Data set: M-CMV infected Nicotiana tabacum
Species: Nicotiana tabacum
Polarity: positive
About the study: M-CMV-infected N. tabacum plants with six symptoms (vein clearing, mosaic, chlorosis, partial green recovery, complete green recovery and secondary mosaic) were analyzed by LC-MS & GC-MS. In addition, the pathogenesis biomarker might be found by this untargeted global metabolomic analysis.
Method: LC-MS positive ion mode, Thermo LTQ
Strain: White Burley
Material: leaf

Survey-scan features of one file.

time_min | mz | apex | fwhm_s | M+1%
5.88 | 168.2 | 8.8e3 | 4 | -
5.89 | 838.9 | 3.6e4 | 5 | -
5.89 | 642.8 | 2.5e4 | 5 | -
5.89 | 817.2 | 2.0e4 | 3 | -
5.89 | 893.1 | 1.7e4 | 2 | -
5.89 | 362.3 | 1.3e4 | 3 | -
5.89 | 367.5 | 1.2e4 | 6 | -
5.89 | 740.6 | 1.0e4 | 7 | -
5.89 | 951.0 | 1.0e4 | 4 | -
5.89 | 226.4 | 8.9e3 | 4 | -
5.90 | 772.8 | 2.8e4 | 4 | -
5.90 | 923.7 | 2.6e4 | 13 | -
5.90 | 794.7 | 2.6e4 | 6 | -
5.90 | 431.5 | 1.5e4 | 2 | -
5.90 | 363.2 | 1.1e4 | 3 | -
5.90 | 644.8 | 1.1e4 | 6 | -
5.90 | 818.6 | 1.0e4 | 4 | -
5.90 | 286.5 | 1.0e4 | 19 | -
5.91 | 996.1 | 1.6e4 | 11 | -
5.91 | 303.5 | 1.6e4 | 4 | -
5.91 | 295.1 | 1.6e4 | 8 | -
5.91 | 430.9 | 1.5e4 | 4 | -
5.91 | 769.7 | 1.5e4 | 2 | -
5.91 | 988.5 | 9.3e3 | 6 | 64
5.91 | 357.2 | 9.2e3 | 4 | -
5.91 | 193.1 | 8.9e3 | 11 | -
5.91 | 919.0 | 1.9e4 | 5 | -
5.91 | 862.8 | 1.8e4 | 13 | -
5.91 | 122.8 | 1.8e4 | 13 | -
5.91 | 429.5 | 1.3e4 | 3 | -
5.91 | 933.4 | 1.1e4 | 4 | -
5.91 | 855.1 | 1.1e4 | 4 | -
5.92 | 641.8 | 4.2e4 | 5 | -
5.92 | 598.7 | 1.3e4 | 2 | -
5.92 | 995.0 | 1.3e4 | 3 | -
5.92 | 842.7 | 9.6e3 | 8 | -
5.93 | 653.6 | 2.7e4 | 3 | 48
5.93 | 567.5 | 2.2e4 | 3 | -
5.93 | 850.8 | 2.1e4 | 6 | 60
5.93 | 643.8 | 2.1e4 | 5 | -
5.93 | 899.7 | 9.2e3 | 4 | -
5.94 | 914.0 | 1.4e4 | 7 | -
5.94 | 963.4 | 1.1e4 | 2 | -
5.94 | 755.8 | 9.0e3 | 6 | -
5.94 | 716.5 | 9.0e3 | 7 | -
5.94 | 932.8 | 1.9e4 | 4 | -
5.94 | 975.8 | 1.8e4 | 6 | 74
5.94 | 726.6 | 1.2e4 | 7 | -
5.94 | 929.0 | 9.7e3 | 6 | -
5.94 | 768.7 | 8.9e3 | 5 | -
5.95 | 970.0 | 2.8e4 | 4 | -
5.95 | 885.0 | 2.3e4 | 6 | -
5.95 | 977.7 | 2.0e4 | 4 | -
5.95 | 623.6 | 1.9e4 | 5 | -
5.95 | 964.0 | 1.5e4 | 8 | -
5.95 | 944.6 | 1.4e4 | 4 | -
5.95 | 725.9 | 9.3e3 | 3 | -
5.95 | 856.8 | 9.3e3 | 14 | -
5.95 | 191.2 | 9.2e3 | 5 | -
5.96 | 876.7 | 3.5e4 | 6 | 59
5.96 | 788.8 | 3.0e4 | 7 | -
5.96 | 968.9 | 2.5e4 | 3 | -
5.96 | 744.7 | 1.4e4 | 4 | -
5.96 | 922.8 | 1.3e4 | 5 | -
5.96 | 982.2 | 1.2e4 | 3 | 86
5.96 | 745.6 | 1.1e4 | 5 | 55
5.96 | 845.5 | 1.1e4 | 3 | -
5.96 | 645.6 | 9.7e3 | 4 | -
5.96 | 674.1 | 9.2e3 | 4 | -
5.96 | 956.8 | 9.0e3 | 7 | -
5.97 | 804.9 | 4.3e4 | 4 | -
5.97 | 968.0 | 2.4e4 | 3 | -
5.97 | 974.1 | 1.7e4 | 3 | -
5.97 | 369.4 | 1.7e4 | 3 | -
5.97 | 945.9 | 1.6e4 | 5 | -
5.97 | 704.9 | 1.5e4 | 7 | -
5.97 | 825.8 | 1.5e4 | 4 | -
5.97 | 922.5 | 1.5e4 | 3 | -
5.97 | 375.5 | 1.5e4 | 2 | -
5.97 | 837.7 | 1.4e4 | 2 | -
5.97 | 639.6 | 1.4e4 | 8 | -
5.97 | 790.9 | 1.4e4 | 4 | -
5.97 | 762.7 | 1.4e4 | 3 | -
5.97 | 622.6 | 1.4e4 | 4 | -
5.97 | 764.8 | 1.3e4 | 4 | -
5.97 | 983.9 | 1.3e4 | 3 | 62
5.97 | 627.9 | 1.2e4 | 3 | -
5.97 | 840.9 | 1.2e4 | 4 | -
5.97 | 833.0 | 1.1e4 | 10 | -
5.97 | 635.7 | 1.0e4 | 3 | -
5.97 | 900.4 | 1.0e4 | 3 | -
5.97 | 731.8 | 9.5e3 | 5 | -
5.97 | 997.4 | 9.3e3 | 5 | 99
5.97 | 381.5 | 3.0e4 | 2 | -
5.97 | 817.6 | 2.7e4 | 3 | 62
5.97 | 800.6 | 2.3e4 | 8 | -
5.97 | 882.7 | 2.2e4 | 9 | -
5.97 | 579.7 | 1.5e4 | 4 | -
5.97 | 723.0 | 1.4e4 | 3 | -
5.97 | 928.5 | 1.2e4 | 7 | -
5.97 | 961.7 | 1.1e4 | 6 | -
5.97 | 660.7 | 9.8e3 | 3 | -
5.98 | 679.7 | 3.9e4 | 3 | -
5.98 | 880.2 | 3.7e4 | 3 | -
5.98 | 789.9 | 2.1e4 | 4 | 72
5.98 | 667.8 | 1.6e4 | 3 | 63
5.98 | 834.3 | 1.5e4 | 5 | -
5.98 | 962.6 | 1.4e4 | 1 | -
5.98 | 864.8 | 1.2e4 | 10 | -
5.98 | 971.2 | 9.2e3 | 4 | -
5.98 | 709.8 | 8.7e3 | 3 | -
5.99 | 548.5 | 1.5e4 | 6 | -
5.99 | 955.8 | 1.4e4 | 5 | -
5.99 | 869.9 | 9.4e3 | 12 | -
6.00 | 798.7 | 4.2e4 | 5 | -
6.00 | 933.8 | 4.0e4 | 4 | -
6.00 | 865.8 | 3.2e4 | 9 | 65
6.00 | 310.4 | 3.1e4 | 2 | -
6.00 | 847.5 | 1.3e4 | 6 | -
6.00 | 687.6 | 1.3e4 | 9 | -
6.00 | 833.9 | 1.1e4 | 7 | -
6.01 | 817.2 | 2.6e4 | 3 | -
6.01 | 795.0 | 1.5e4 | 5 | -
6.01 | 838.2 | 9.6e3 | 3 | -
6.02 | 682.8 | 2.8e4 | 4 | -
6.02 | 714.3 | 1.9e4 | 1 | -
6.02 | 689.5 | 1.9e4 | 5 | -
6.02 | 688.5 | 1.7e4 | 8 | -
6.02 | 918.0 | 1.6e4 | 6 | -
6.02 | 792.5 | 1.6e4 | 3 | -
6.02 | 642.3 | 1.6e4 | 2 | -
6.02 | 648.7 | 1.5e4 | 3 | -
6.02 | 647.8 | 1.5e4 | 3 | -
6.02 | 592.8 | 1.5e4 | 4 | -
6.02 | 855.4 | 1.4e4 | 3 | -
6.02 | 661.8 | 1.4e4 | 7 | -
6.02 | 691.7 | 1.1e4 | 4 | -
6.02 | 930.2 | 9.3e3 | 4 | -
6.02 | 549.6 | 9.3e3 | 12 | -
6.02 | 759.7 | 9.0e3 | 6 | -
6.02 | 371.3 | 3.3e4 | 3 | -
6.02 | 608.4 | 1.4e4 | 4 | -
6.02 | 386.8 | 1.0e4 | 2 | -
6.02 | 427.6 | 9.1e3 | 7 | -
6.03 | 754.5 | 1.7e4 | 2 | -
6.03 | 876.1 | 1.5e4 | 1 | -
6.04 | 341.6 | 4.6e4 | 2 | 38
6.04 | 449.3 | 4.6e4 | 2 | 38
6.04 | 742.3 | 3.8e4 | 2 | -
6.04 | 782.3 | 2.2e4 | 5 | -
6.04 | 972.8 | 1.9e4 | 6 | -
6.04 | 517.0 | 1.9e4 | 2 | -
6.04 | 443.5 | 1.5e4 | 4 | -
6.04 | 948.8 | 1.3e4 | 9 | -
6.04 | 511.2 | 1.2e4 | 3 | -
6.04 | 867.8 | 1.2e4 | 4 | -
6.04 | 537.7 | 1.1e4 | 3 | -
6.04 | 929.3 | 1.6e4 | 2 | -
6.04 | 921.6 | 1.3e4 | 6 | -
6.04 | 411.6 | 1.3e4 | 5 | -
6.04 | 979.4 | 1.0e4 | 5 | -
6.05 | 903.9 | 4.3e4 | 17 | -
6.05 | 658.4 | 3.6e4 | 3 | -
6.05 | 791.7 | 2.2e4 | 4 | -
6.05 | 303.6 | 2.0e4 | 3 | -
6.05 | 920.7 | 1.8e4 | 3 | 84
6.05 | 933.0 | 1.8e4 | 8 | -
6.05 | 197.2 | 1.2e4 | 3 | -
6.05 | 324.4 | 1.1e4 | 4 | -
6.05 | 157.1 | 1.0e4 | 5 | -
6.05 | 696.7 | 9.3e3 | 6 | -
6.06 | 837.9 | 1.6e4 | 3 | 79
6.06 | 716.5 | 1.6e4 | 5 | -
6.06 | 160.3 | 1.4e4 | 3 | -
6.06 | 399.5 | 1.2e4 | 5 | -
6.06 | 950.7 | 1.2e4 | 3 | -
6.06 | 976.7 | 1.0e4 | 3 | -
6.06 | 653.7 | 9.8e3 | 3 | -
6.06 | 578.7 | 8.8e3 | 7 | -
6.06 | 902.9 | 3.8e4 | 4 | -
6.06 | 971.9 | 2.6e4 | 5 | -
6.06 | 978.0 | 1.6e4 | 9 | -
6.06 | 833.5 | 1.5e4 | 2 | -
6.06 | 649.9 | 1.4e4 | 3 | -
6.06 | 993.8 | 1.2e4 | 4 | -
6.06 | 832.6 | 1.1e4 | 3 | -
6.06 | 768.6 | 1.0e4 | 5 | -
6.06 | 827.0 | 9.3e3 | 2 | -
6.07 | 638.6 | 3.6e4 | 4 | -
6.07 | 792.8 | 2.5e4 | 5 | -
6.07 | 636.7 | 1.6e4 | 3 | -
6.07 | 975.1 | 1.5e4 | 6 | -
6.07 | 892.7 | 1.5e4 | 4 | -
6.07 | 789.3 | 1.2e4 | 4 | -
6.08 | 705.9 | 5.1e4 | 3 | 50
6.08 | 907.9 | 4.6e4 | 6 | -
6.08 | 817.7 | 3.5e4 | 4 | 55
6.08 | 766.2 | 3.3e4 | 3 | 55
6.08 | 848.6 | 3.0e4 | 3 | -
6.08 | 643.9 | 2.8e4 | 2 | 51
